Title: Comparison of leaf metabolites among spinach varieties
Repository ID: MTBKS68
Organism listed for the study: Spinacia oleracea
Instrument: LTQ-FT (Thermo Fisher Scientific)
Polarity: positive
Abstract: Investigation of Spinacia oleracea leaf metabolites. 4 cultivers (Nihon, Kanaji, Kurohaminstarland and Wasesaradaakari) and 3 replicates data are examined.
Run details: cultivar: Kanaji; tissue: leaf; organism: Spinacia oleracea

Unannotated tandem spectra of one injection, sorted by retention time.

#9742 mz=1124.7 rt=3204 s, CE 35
864.5,0.03
899.6,0.02
949.7,0.01
994.6,0.02
995.6,0.07
1038.7,0.04
1062.5,0.02
1065.8,0.23
1066.6,1.00
1067.5,0.01
1096.6,0.04
1105.9,0.05
1106.6,0.24

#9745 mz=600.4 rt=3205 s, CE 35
207.2,0.15
209.2,0.14
221.2,0.58
222.2,0.21
377.2,0.17
391.2,0.25
392.2,0.17
419.2,0.19
420.3,0.18
507.3,0.67
508.4,0.92
564.5,0.18
581.3,0.64
582.3,1.00

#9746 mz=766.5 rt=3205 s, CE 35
307.2,0.05
367.4,0.05
443.2,0.04
444.6,0.06
477.4,0.04
485.1,0.07
499.5,0.04
569.4,0.13
587.4,1.00
635.2,0.04
682.6,0.04
684.5,0.06
699.3,0.06
731.3,0.07

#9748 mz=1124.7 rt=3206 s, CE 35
864.5,0.02
899.6,0.01
994.9,0.01
995.7,0.06
1038.0,0.01
1038.6,0.02
1062.7,0.02
1066.5,1.00
1067.6,0.02
1096.5,0.03
1106.6,0.23

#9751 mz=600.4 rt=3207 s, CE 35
221.1,0.54
222.2,0.17
281.3,0.10
365.2,0.14
391.1,0.10
392.3,0.13
419.3,0.15
420.4,0.14
432.4,0.10
507.4,0.41
508.4,1.00
564.4,0.13
581.4,0.30
582.3,0.76

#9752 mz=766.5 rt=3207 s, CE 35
307.7,0.09
309.0,0.05
337.3,0.06
444.1,0.06
445.1,0.06
463.4,0.06
503.4,0.06
559.5,0.06
569.4,0.12
587.4,1.00
612.7,0.11
719.6,0.09
731.8,0.06
747.0,0.08

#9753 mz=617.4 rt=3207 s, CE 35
209.3,0.06
221.2,0.15
233.2,0.06
235.1,0.06
249.2,0.05
273.3,0.06
286.3,0.07
287.3,0.05
391.2,0.16
431.2,0.08
525.4,0.19
543.4,0.06
581.6,0.06
599.3,1.00

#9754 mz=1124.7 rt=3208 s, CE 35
864.5,0.02
899.5,0.01
949.6,0.01
994.8,0.04
995.6,0.07
1037.6,0.01
1038.6,0.04
1062.6,0.02
1065.7,0.31
1066.6,1.00
1067.6,0.01
1096.6,0.03
1105.7,0.05
1106.6,0.28

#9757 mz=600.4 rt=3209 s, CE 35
203.2,0.10
221.2,0.31
222.2,0.19
287.3,0.10
365.4,0.13
391.4,0.10
392.4,0.13
432.2,0.12
507.6,0.40
508.4,1.00
544.4,0.14
564.4,0.18
581.5,0.17
582.3,0.72

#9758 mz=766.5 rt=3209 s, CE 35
445.2,0.06
497.9,0.09
503.5,0.08
514.0,0.12
569.5,0.16
587.5,1.00
597.3,0.08
639.8,0.06
669.4,0.09
707.4,0.09
719.6,0.07
731.7,0.07
739.4,0.06
744.8,0.08

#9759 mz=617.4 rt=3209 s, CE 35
197.3,0.09
221.2,0.20
225.5,0.06
247.4,0.09
286.3,0.21
287.3,0.09
299.4,0.07
313.3,0.07
391.3,0.12
431.3,0.14
524.4,0.09
525.4,0.29
581.2,0.18
599.2,1.00

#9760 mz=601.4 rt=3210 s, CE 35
209.3,0.13
221.2,0.15
222.2,0.16
223.3,0.08
287.2,0.07
393.4,0.08
421.3,0.07
491.4,0.08
507.2,0.07
508.4,0.30
509.4,0.85
565.4,0.14
582.4,0.08
583.4,1.00

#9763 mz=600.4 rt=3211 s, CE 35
209.2,0.08
221.1,0.30
222.3,0.09
299.2,0.09
352.3,0.09
377.3,0.08
420.3,0.08
441.2,0.08
490.2,0.08
507.4,0.43
508.3,1.00
564.5,0.15
581.5,0.33
582.4,0.56

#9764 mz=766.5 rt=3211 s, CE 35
261.5,0.07
321.5,0.05
337.2,0.05
361.4,0.06
477.8,0.05
486.0,0.05
531.4,0.08
553.3,0.05
569.5,0.21
587.4,1.00
655.0,0.06
663.5,0.04
738.2,0.05
750.7,0.08

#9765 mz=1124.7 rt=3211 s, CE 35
863.6,0.01
864.6,0.02
899.5,0.02
994.6,0.01
995.6,0.06
1038.6,0.03
1062.7,0.02
1066.5,1.00
1067.5,0.02
1096.5,0.03
1106.6,0.23

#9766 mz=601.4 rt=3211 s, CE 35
221.2,0.26
222.4,0.15
287.2,0.09
300.2,0.08
365.1,0.10
378.2,0.08
379.4,0.10
393.4,0.07
507.3,0.11
508.4,0.47
509.3,1.00
565.4,0.15
582.5,0.13
583.4,0.91

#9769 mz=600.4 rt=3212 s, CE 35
207.2,0.08
209.2,0.08
221.2,0.24
222.3,0.14
365.3,0.07
392.3,0.08
420.3,0.07
442.3,0.07
490.4,0.07
507.3,0.37
508.3,1.00
564.3,0.15
581.4,0.24
582.4,0.64

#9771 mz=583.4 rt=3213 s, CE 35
199.2,0.07
203.2,0.12
217.2,0.07
221.2,0.12
357.2,0.10
375.4,0.19
379.2,0.07
385.4,0.08
403.5,0.08
425.4,0.11
491.3,0.72
527.3,0.14
547.4,0.21
565.4,1.00

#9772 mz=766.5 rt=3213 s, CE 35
349.1,0.08
365.3,0.07
469.5,0.10
513.7,0.07
553.0,0.08
569.1,0.21
586.9,0.27
587.5,1.00
626.4,0.07
653.0,0.07
662.4,0.06
669.5,0.15
723.7,0.15
739.9,0.06

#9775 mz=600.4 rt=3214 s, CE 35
207.3,0.10
209.2,0.06
221.2,0.21
222.2,0.13
287.2,0.07
299.1,0.07
365.2,0.09
377.3,0.06
392.3,0.08
442.4,0.09
507.3,0.17
508.3,1.00
564.5,0.12
582.4,0.58

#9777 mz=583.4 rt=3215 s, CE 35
207.2,0.08
209.3,0.08
221.2,0.17
223.2,0.08
235.2,0.08
277.3,0.07
375.3,0.17
385.4,0.08
403.2,0.12
425.4,0.08
491.3,0.42
509.4,0.07
547.4,0.17
565.3,1.00

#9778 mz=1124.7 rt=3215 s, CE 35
863.4,0.01
864.4,0.02
899.5,0.01
949.7,0.02
995.4,0.07
1038.6,0.04
1062.7,0.01
1066.5,1.00
1067.7,0.02
1096.6,0.03
1106.6,0.24

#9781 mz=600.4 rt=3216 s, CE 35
207.1,0.07
209.3,0.07
221.1,0.26
222.2,0.09
233.2,0.06
247.2,0.07
365.3,0.07
378.2,0.07
391.4,0.08
507.3,0.43
508.3,1.00
564.4,0.10
581.4,0.30
582.3,0.60

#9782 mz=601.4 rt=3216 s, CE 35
221.2,0.15
222.2,0.16
223.3,0.08
238.3,0.10
259.4,0.07
393.3,0.08
491.0,0.09
495.4,0.07
508.4,0.42
509.3,1.00
521.3,0.09
565.4,0.13
582.5,0.13
583.4,0.90

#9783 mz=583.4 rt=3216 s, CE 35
207.2,0.10
209.3,0.08
221.2,0.14
259.1,0.06
265.3,0.07
357.4,0.06
375.3,0.12
385.4,0.08
403.3,0.11
491.4,0.39
509.4,0.08
527.1,0.06
547.4,0.15
565.3,1.00

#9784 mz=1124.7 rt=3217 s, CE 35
864.4,0.02
899.6,0.01
994.9,0.02
995.6,0.06
1038.6,0.04
1062.7,0.02
1066.6,1.00
1067.6,0.01
1096.5,0.03
1106.6,0.24

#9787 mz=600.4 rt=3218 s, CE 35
221.1,0.29
222.3,0.09
281.4,0.08
299.2,0.07
365.2,0.10
378.2,0.09
391.3,0.08
392.3,0.09
507.2,0.42
508.3,1.00
563.4,0.08
564.4,0.08
581.3,0.34
582.4,0.64

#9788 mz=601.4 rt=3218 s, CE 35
221.1,0.19
222.2,0.15
223.2,0.10
300.2,0.09
378.2,0.07
379.2,0.07
392.2,0.09
420.4,0.07
507.1,0.07
508.3,0.40
509.3,0.89
565.5,0.15
582.3,0.28
583.4,1.00

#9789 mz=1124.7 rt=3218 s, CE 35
864.5,0.02
899.6,0.02
949.7,0.01
995.6,0.07
1038.7,0.04
1062.7,0.02
1065.9,0.15
1066.6,1.00
1067.6,0.04
1096.7,0.05
1106.5,0.29

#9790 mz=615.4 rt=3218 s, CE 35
207.3,0.08
221.2,0.28
271.3,0.08
285.2,0.10
286.2,0.35
287.2,0.08
297.2,0.08
312.4,0.09
377.2,0.08
389.4,0.13
523.4,1.00
557.4,0.10
579.3,0.11
597.3,0.93

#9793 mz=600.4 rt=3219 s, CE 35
209.2,0.07
221.2,0.22
222.2,0.14
300.2,0.07
365.3,0.08
391.4,0.07
420.4,0.07
432.5,0.07
507.3,0.22
508.3,1.00
544.1,0.06
564.4,0.11
581.6,0.15
582.4,0.55

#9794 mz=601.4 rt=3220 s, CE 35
221.2,0.40
222.3,0.21
223.2,0.14
377.4,0.11
392.2,0.12
442.4,0.15
491.2,0.11
508.5,0.62
509.3,0.93
521.4,0.12
545.3,0.13
565.3,0.19
582.5,0.22
583.4,1.00

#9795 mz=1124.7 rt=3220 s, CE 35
863.5,0.01
864.6,0.02
899.6,0.01
994.5,0.01
995.6,0.08
1038.7,0.03
1062.7,0.02
1066.0,0.21
1066.6,1.00
1067.6,0.03
1096.6,0.05
1106.6,0.28

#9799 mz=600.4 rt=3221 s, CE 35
208.2,0.08
209.1,0.07
221.3,0.28
222.3,0.13
223.3,0.07
237.3,0.08
251.3,0.08
281.2,0.08
388.3,0.07
507.4,0.30
508.4,1.00
564.4,0.14
581.3,0.12
582.4,0.68

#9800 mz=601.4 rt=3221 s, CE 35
221.3,0.24
222.1,0.20
223.2,0.12
265.2,0.07
301.2,0.11
391.3,0.11
393.3,0.09
421.4,0.10
432.9,0.08
508.5,0.36
509.4,0.49
565.4,0.13
582.6,0.19
583.5,1.00

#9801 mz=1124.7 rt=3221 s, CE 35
863.5,0.01
864.5,0.02
899.4,0.01
949.4,0.02
994.9,0.03
995.7,0.07
1038.7,0.04
1062.7,0.02
1065.7,0.19
1066.6,1.00
1067.5,0.01
1096.6,0.05
1105.7,0.03
1106.7,0.26

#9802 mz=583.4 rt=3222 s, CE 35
221.2,0.10
263.2,0.07
287.3,0.06
301.2,0.06
357.4,0.06
375.3,0.18
385.4,0.07
403.3,0.08
425.3,0.06
491.3,0.40
503.4,0.08
509.4,0.06
547.5,0.10
565.4,1.00

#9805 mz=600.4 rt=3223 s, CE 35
209.2,0.10
221.1,0.42
222.3,0.19
287.2,0.11
377.2,0.12
378.2,0.12
391.4,0.12
392.2,0.15
420.3,0.14
507.3,0.29
508.4,1.00
564.3,0.11
581.5,0.28
582.5,0.69

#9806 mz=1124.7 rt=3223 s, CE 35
864.4,0.02
899.5,0.01
949.5,0.01
994.8,0.01
995.7,0.06
1038.1,0.01
1038.8,0.02
1062.6,0.01
1066.5,1.00
1067.6,0.02
1096.6,0.04
1106.0,0.02
1106.6,0.24

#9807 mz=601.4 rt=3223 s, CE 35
221.2,0.34
222.3,0.26
233.0,0.09
237.2,0.10
301.4,0.09
366.2,0.11
375.3,0.09
393.4,0.12
420.4,0.09
508.4,0.25
509.3,0.84
565.4,0.10
582.3,0.20
583.4,1.00

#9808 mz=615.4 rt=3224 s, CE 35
221.1,0.14
233.3,0.08
247.2,0.07
261.2,0.09
286.3,0.14
377.3,0.09
389.2,0.12
417.0,0.07
429.2,0.20
523.2,0.63
539.3,0.06
557.4,0.19
579.5,0.09
597.3,1.00

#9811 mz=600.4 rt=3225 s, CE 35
203.2,0.15
207.3,0.15
221.2,0.66
222.2,0.26
299.3,0.16
391.4,0.17
392.3,0.19
419.3,0.28
420.5,0.19
507.2,0.56
508.3,0.98
564.2,0.17
581.4,0.45
582.3,1.00

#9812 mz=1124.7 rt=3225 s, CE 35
864.6,0.02
882.2,0.01
899.5,0.02
949.6,0.01
994.7,0.02
995.6,0.09
1038.6,0.04
1062.6,0.02
1066.0,0.21
1066.6,1.00
1067.6,0.02
1096.7,0.04
1106.6,0.32

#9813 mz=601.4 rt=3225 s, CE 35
207.2,0.11
221.2,0.38
222.2,0.33
223.2,0.11
352.7,0.13
392.4,0.13
393.2,0.23
420.3,0.16
421.3,0.15
508.4,0.41
509.3,0.52
545.2,0.13
565.3,0.14
583.4,1.00

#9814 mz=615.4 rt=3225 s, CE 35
209.3,0.07
221.2,0.14
247.2,0.07
271.2,0.06
286.3,0.11
287.3,0.08
297.2,0.06
377.3,0.06
429.4,0.11
450.2,0.07
523.3,0.54
557.2,0.16
579.4,0.07
597.4,1.00

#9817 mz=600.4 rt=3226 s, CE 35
209.2,0.14
221.1,0.51
222.1,0.29
299.4,0.13
300.3,0.13
378.3,0.13
391.3,0.14
392.3,0.25
420.4,0.20
432.4,0.16
507.3,0.24
508.4,0.78
581.3,0.14
582.3,1.00

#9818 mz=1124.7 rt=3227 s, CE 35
863.5,0.02
864.6,0.02
899.3,0.02
949.5,0.01
994.9,0.02
995.6,0.05
1038.6,0.03
1062.6,0.02
1065.9,0.15
1066.6,1.00
1067.6,0.01
1078.9,0.01
1096.5,0.04
1106.6,0.28

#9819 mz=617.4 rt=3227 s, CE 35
209.4,0.07
221.2,0.14
233.1,0.06
286.2,0.15
287.7,0.07
311.2,0.06
313.2,0.05
377.5,0.09
391.4,0.16
467.4,0.06
525.3,0.19
543.2,0.06
581.2,0.10
599.3,1.00

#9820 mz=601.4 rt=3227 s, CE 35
221.1,0.46
222.1,0.23
223.6,0.17
248.3,0.12
300.2,0.18
389.2,0.18
392.4,0.13
420.3,0.14
433.3,0.16
508.3,0.30
509.4,0.55
565.4,0.20
582.4,0.23
583.3,1.00

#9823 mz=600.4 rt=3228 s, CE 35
203.3,0.20
207.1,0.20
221.3,0.89
222.1,0.36
391.1,0.25
392.3,0.34
419.3,0.20
432.4,0.20
442.4,0.21
507.4,0.34
508.3,1.00
564.3,0.21
581.5,0.57
582.4,0.98

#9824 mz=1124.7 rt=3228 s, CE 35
864.3,0.02
899.6,0.02
994.6,0.02
995.5,0.08
1038.5,0.04
1062.6,0.02
1065.9,0.15
1066.6,1.00
1067.6,0.02
1096.6,0.04
1106.6,0.32

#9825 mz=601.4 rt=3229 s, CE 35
221.3,0.34
222.3,0.19
223.2,0.09
300.3,0.11
320.3,0.08
392.5,0.14
393.5,0.11
415.3,0.09
420.2,0.10
508.3,0.17
509.4,0.43
545.4,0.17
565.3,0.10
583.4,1.00

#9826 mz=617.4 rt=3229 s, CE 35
211.3,0.08
221.3,0.22
225.0,0.08
285.7,0.08
286.3,0.14
347.1,0.08
364.4,0.06
387.4,0.06
391.2,0.14
405.3,0.07
431.2,0.09
525.5,0.12
581.5,0.09
599.3,1.00

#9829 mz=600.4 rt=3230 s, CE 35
207.3,0.15
221.1,0.65
222.2,0.22
299.1,0.22
365.2,0.16
392.4,0.17
419.3,0.21
420.4,0.17
432.5,0.19
507.4,0.27
508.3,0.49
544.5,0.16
581.4,0.43
582.3,1.00

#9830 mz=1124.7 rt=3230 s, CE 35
864.5,0.02
899.5,0.01
995.4,0.08
1038.6,0.05
1062.7,0.01
1066.5,1.00
1067.6,0.02
1096.6,0.05
1106.1,0.02
1106.7,0.22

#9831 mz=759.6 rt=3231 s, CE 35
255.2,0.14
436.9,0.11
481.3,0.12
496.3,0.12
502.4,0.32
503.2,0.21
548.0,0.21
553.3,1.00
554.0,0.31
599.3,0.16
620.3,0.13
682.4,0.12
713.3,0.16
742.8,0.23

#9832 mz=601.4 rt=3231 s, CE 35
209.2,0.14
221.1,0.43
222.2,0.21
223.2,0.18
300.3,0.12
388.4,0.12
389.3,0.14
392.2,0.13
393.3,0.16
508.4,0.17
509.4,0.40
545.3,0.13
565.4,0.22
583.3,1.00

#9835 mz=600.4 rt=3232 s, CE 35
221.2,0.55
222.2,0.26
378.3,0.16
391.1,0.24
392.3,0.25
419.3,0.18
420.3,0.18
431.4,0.15
432.4,0.20
507.4,0.24
508.4,0.61
564.4,0.18
581.5,0.63
582.4,1.00

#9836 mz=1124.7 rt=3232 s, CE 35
864.5,0.02
899.6,0.02
912.3,0.01
949.6,0.02
994.9,0.02
995.6,0.08
1038.6,0.04
1062.5,0.01
1066.0,0.20
1066.6,1.00
1067.7,0.02
1096.7,0.05
1106.6,0.28
1107.5,0.01

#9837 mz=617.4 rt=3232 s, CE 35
211.5,0.09
221.2,0.30
233.2,0.09
235.3,0.09
286.3,0.11
313.4,0.09
391.3,0.15
405.3,0.15
431.2,0.11
453.2,0.11
525.5,0.17
559.4,0.14
581.3,0.17
599.4,1.00

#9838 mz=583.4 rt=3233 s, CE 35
203.2,0.05
209.1,0.03
221.2,0.07
283.2,0.03
287.3,0.03
295.3,0.03
297.3,0.03
357.4,0.05
375.3,0.06
403.3,0.09
491.4,0.10
509.3,0.07
547.4,0.09
565.3,1.00

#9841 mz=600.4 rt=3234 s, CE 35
207.3,0.14
221.2,0.41
222.2,0.23
300.2,0.17
378.3,0.17
392.2,0.19
419.2,0.14
420.3,0.19
432.4,0.20
507.4,0.29
508.4,0.71
564.5,0.21
581.5,0.27
582.3,1.00

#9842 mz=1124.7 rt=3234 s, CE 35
864.5,0.02
899.7,0.01
994.7,0.02
995.6,0.09
1038.6,0.04
1062.7,0.02
1066.0,0.17
1066.6,1.00
1067.6,0.01
1096.6,0.05
1106.6,0.32

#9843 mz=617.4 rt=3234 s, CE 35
179.1,0.07
221.3,0.22
233.3,0.08
286.1,0.13
299.3,0.14
369.6,0.07
377.2,0.09
391.3,0.10
461.3,0.07
525.4,0.36
537.2,0.07
564.3,0.07
581.3,0.44
599.3,1.00

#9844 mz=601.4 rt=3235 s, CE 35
211.3,0.10
221.3,0.21
222.2,0.15
223.1,0.15
237.2,0.09
366.5,0.08
379.3,0.08
393.3,0.11
415.3,0.09
508.5,0.13
509.3,0.23
565.4,0.12
583.2,1.00
584.1,0.09

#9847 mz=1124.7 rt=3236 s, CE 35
864.5,0.02
899.7,0.01
949.6,0.02
994.7,0.01
995.6,0.06
1038.6,0.03
1062.7,0.02
1066.5,1.00
1067.5,0.01
1096.6,0.04
1106.6,0.26

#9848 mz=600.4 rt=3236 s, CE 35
209.3,0.20
221.2,0.65
222.2,0.21
287.3,0.18
300.2,0.18
392.4,0.33
420.3,0.33
432.2,0.21
507.3,0.28
508.4,0.79
544.4,0.21
564.5,0.24
581.7,0.41
582.4,1.00

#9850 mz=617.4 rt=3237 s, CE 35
191.2,0.13
221.3,0.11
299.3,0.15
313.2,0.11
379.3,0.09
405.3,0.18
407.7,0.08
506.9,0.09
520.1,0.08
525.4,0.31
559.4,0.14
573.4,0.11
581.3,0.14
599.3,1.00

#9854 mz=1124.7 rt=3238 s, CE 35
864.6,0.02
899.6,0.01
994.5,0.01
995.5,0.07
1038.6,0.03
1062.7,0.02
1066.5,1.00
1067.5,0.01
1096.6,0.03
1106.6,0.24

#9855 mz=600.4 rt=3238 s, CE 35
209.3,0.13
221.2,0.41
222.2,0.19
377.3,0.11
391.2,0.14
392.3,0.19
419.3,0.15
420.3,0.17
432.2,0.17
507.3,0.17
508.4,0.64
542.4,0.12
581.5,0.42
582.3,1.00

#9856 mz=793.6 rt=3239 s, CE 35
474.4,0.08
521.5,0.09
553.7,0.14
568.3,0.09
596.3,0.34
613.6,0.16
614.5,1.00
714.3,0.10
725.8,0.08
733.6,0.08
734.7,0.09
758.3,0.24
775.8,0.24
776.7,0.10

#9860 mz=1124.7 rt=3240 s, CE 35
864.5,0.02
899.6,0.01
949.6,0.02
994.6,0.03
995.6,0.07
1037.7,0.01
1038.6,0.04
1062.7,0.01
1065.6,0.35
1066.6,1.00
1067.5,0.01
1096.6,0.04
1105.7,0.09
1106.6,0.23

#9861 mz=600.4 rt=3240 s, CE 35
221.2,0.41
222.3,0.20
365.2,0.16
366.2,0.16
392.3,0.16
419.3,0.19
420.3,0.18
432.4,0.15
507.3,0.24
508.4,0.69
542.4,0.16
564.4,0.22
581.4,0.30
582.4,1.00

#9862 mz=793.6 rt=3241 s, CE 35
331.3,0.08
367.4,0.09
442.0,0.23
504.4,0.07
513.8,0.08
595.3,0.17
613.5,0.10
614.4,1.00
664.7,0.16
733.7,0.10
734.5,0.17
758.3,0.13
769.9,0.09
774.8,0.08

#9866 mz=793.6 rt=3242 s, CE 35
280.4,0.10
335.5,0.09
337.6,0.07
355.1,0.06
406.3,0.05
512.4,0.06
522.4,0.05
595.7,0.06
596.5,0.22
613.8,0.42
614.5,1.00
757.7,0.07
765.6,0.13
775.6,0.10

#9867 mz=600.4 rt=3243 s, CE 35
181.4,0.11
221.2,0.41
222.2,0.15
233.2,0.11
288.3,0.12
299.3,0.13
352.3,0.13
376.3,0.12
392.2,0.14
420.1,0.24
507.7,0.14
508.4,0.62
564.3,0.12
582.4,1.00

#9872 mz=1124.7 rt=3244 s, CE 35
863.9,0.01
864.6,0.02
899.5,0.01
949.7,0.02
995.6,0.09
1038.5,0.04
1062.8,0.02
1066.0,0.19
1066.6,1.00
1067.6,0.02
1096.5,0.05
1106.6,0.31

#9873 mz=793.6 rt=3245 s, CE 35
262.6,0.07
336.3,0.06
416.4,0.15
481.6,0.08
530.2,0.08
582.5,0.09
595.8,0.19
596.6,0.47
613.9,0.49
614.6,1.00
733.6,0.15
758.5,0.14
759.6,0.06
777.6,0.07

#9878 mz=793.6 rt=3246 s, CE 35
298.4,0.06
334.3,0.04
335.2,0.04
336.4,0.05
458.8,0.05
504.0,0.04
529.5,0.04
538.6,0.05
596.0,0.04
596.6,0.17
613.4,0.33
614.5,1.00
734.7,0.11
774.7,0.21

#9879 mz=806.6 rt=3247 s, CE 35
259.3,0.04
261.3,0.03
317.3,0.04
333.2,0.07
335.3,0.34
337.3,0.10
503.5,0.06
521.4,0.11
529.3,0.04
539.4,0.04
543.5,0.03
548.0,0.03
595.5,0.36
613.5,1.00

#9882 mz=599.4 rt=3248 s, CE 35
203.3,0.11
209.2,0.11
221.1,0.50
299.3,0.11
313.3,0.10
377.2,0.19
391.3,0.17
419.3,0.21
431.3,0.15
441.4,0.13
507.3,0.91
543.1,0.19
563.3,0.12
581.4,1.00

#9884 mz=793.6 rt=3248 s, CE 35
261.2,0.09
335.3,0.08
355.5,0.09
405.2,0.11
449.3,0.09
475.6,0.08
490.5,0.09
585.2,0.14
596.4,0.34
613.5,0.67
614.5,1.00
744.5,0.11
758.2,0.18
774.9,0.08

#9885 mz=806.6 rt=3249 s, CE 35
241.2,0.03
259.2,0.03
261.1,0.03
317.2,0.05
333.3,0.06
335.3,0.36
337.3,0.09
503.4,0.06
521.4,0.08
539.5,0.04
543.4,0.04
548.2,0.05
595.4,0.29
613.5,1.00

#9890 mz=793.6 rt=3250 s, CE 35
281.0,0.07
335.4,0.18
338.2,0.06
349.5,0.11
421.4,0.07
521.3,0.07
570.7,0.05
595.5,0.10
596.2,0.13
613.4,0.29
614.4,1.00
683.2,0.17
701.5,0.11
774.8,0.05

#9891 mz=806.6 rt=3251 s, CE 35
243.3,0.02
259.3,0.03
317.2,0.03
333.2,0.05
335.3,0.47
337.3,0.13
503.4,0.05
521.5,0.11
529.3,0.03
539.5,0.06
543.4,0.03
557.5,0.04
595.5,0.32
613.4,1.00

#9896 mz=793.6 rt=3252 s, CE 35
336.2,0.06
359.3,0.09
522.4,0.11
544.6,0.07
558.4,0.05
595.2,0.06
596.3,0.10
613.6,0.20
614.6,1.00
733.9,0.06
740.6,0.06
758.3,0.05
775.4,0.08
776.0,0.06

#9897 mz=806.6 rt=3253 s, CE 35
241.3,0.03
259.1,0.04
261.3,0.05
317.2,0.03
333.4,0.05
335.2,0.39
337.3,0.10
503.4,0.06
521.5,0.08
539.4,0.05
543.4,0.03
548.1,0.02
595.5,0.32
613.5,1.00

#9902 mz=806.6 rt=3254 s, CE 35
243.4,0.03
261.3,0.05
317.3,0.04
333.3,0.07
335.3,0.35
337.3,0.08
489.4,0.03
503.3,0.07
521.5,0.09
539.4,0.06
548.2,0.03
557.5,0.03
595.4,0.32
613.5,1.00

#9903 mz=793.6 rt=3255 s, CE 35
244.3,0.04
410.6,0.05
486.4,0.05
489.5,0.05
504.5,0.03
525.4,0.05
596.6,0.14
613.5,0.31
614.4,1.00
733.4,0.03
757.2,0.17
774.6,0.05
775.3,0.05
779.8,0.14

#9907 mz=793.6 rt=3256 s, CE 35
324.3,0.08
470.4,0.06
483.5,0.05
490.5,0.07
518.2,0.06
592.1,0.05
595.5,0.04
596.7,0.07
613.5,0.21
614.4,1.00
722.5,0.04
733.7,0.14
758.3,0.11
776.4,0.11

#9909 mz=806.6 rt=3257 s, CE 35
241.3,0.03
261.3,0.04
317.3,0.03
333.3,0.08
335.3,0.42
337.4,0.13
503.3,0.09
521.4,0.12
529.4,0.04
531.4,0.03
539.4,0.07
543.4,0.06
595.4,0.37
613.4,1.00
